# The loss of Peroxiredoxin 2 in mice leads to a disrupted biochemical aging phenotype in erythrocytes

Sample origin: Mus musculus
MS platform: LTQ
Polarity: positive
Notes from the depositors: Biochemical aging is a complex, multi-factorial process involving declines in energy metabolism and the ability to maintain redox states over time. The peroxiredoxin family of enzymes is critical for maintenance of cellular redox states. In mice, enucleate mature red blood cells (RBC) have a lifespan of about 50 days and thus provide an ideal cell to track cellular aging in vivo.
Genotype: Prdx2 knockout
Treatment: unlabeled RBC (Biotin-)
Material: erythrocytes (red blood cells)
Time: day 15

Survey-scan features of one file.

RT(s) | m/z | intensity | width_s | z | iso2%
291 | 922.1 | 1.1e5 | 7 | - | -
291 | 784.5 | 1.1e5 | 4 | 1 | -
291 | 763.6 | 1.1e5 | 3 | - | -
291 | 648.0 | 1.1e5 | 5 | - | -
291 | 979.5 | 9.3e4 | 4 | - | -
291 | 933.8 | 7.4e4 | 3 | - | -
291 | 659.7 | 5.1e5 | 2 | 1 | 21
291 | 667.1 | 4.6e5 | 2 | 1 | 16
291 | 574.3 | 2.9e5 | 2 | - | -
291 | 796.9 | 2.5e5 | 2 | 1 | -
291 | 568.0 | 2.5e5 | 2 | 1 | -
291 | 779.3 | 2.3e5 | 2 | 1 | -
291 | 781.7 | 2.0e5 | 3 | - | -
291 | 575.2 | 1.9e5 | 2 | - | -
291 | 824.3 | 1.2e5 | 4 | 1 | -
291 | 802.1 | 1.1e5 | 2 | 1 | -
291 | 796.4 | 1.0e5 | 3 | - | -
291 | 672.1 | 9.6e4 | 2 | - | -
291 | 876.3 | 9.6e4 | 2 | - | -
291 | 774.4 | 9.0e4 | 1 | - | -
291 | 565.6 | 7.9e4 | 2 | - | -
291 | 775.6 | 7.9e4 | 5 | - | -
291 | 960.6 | 7.4e4 | 7 | - | -
291 | 674.5 | 4.1e5 | 2 | 1 | -
291 | 681.7 | 3.1e5 | 2 | 1 | -
291 | 587.0 | 2.5e5 | 2 | 1 | -
291 | 805.5 | 2.3e5 | 2 | 1 | -
291 | 667.9 | 2.1e5 | 4 | 1 | -
291 | 814.5 | 1.8e5 | 2 | - | -
291 | 594.0 | 1.8e5 | 2 | 1 | 18
291 | 978.1 | 1.6e5 | 3 | 1 | -
291 | 788.3 | 1.6e5 | 3 | - | -
291 | 671.4 | 1.3e5 | 2 | - | -
291 | 676.0 | 1.2e5 | 2 | - | -
291 | 678.9 | 1.1e5 | 2 | 1 | -
291 | 804.3 | 7.5e4 | 2 | - | -
292 | 612.2 | 2.2e5 | 2 | - | -
292 | 606.3 | 2.1e5 | 3 | - | -
292 | 696.4 | 1.9e5 | 2 | - | -
292 | 697.3 | 1.7e5 | 2 | - | -
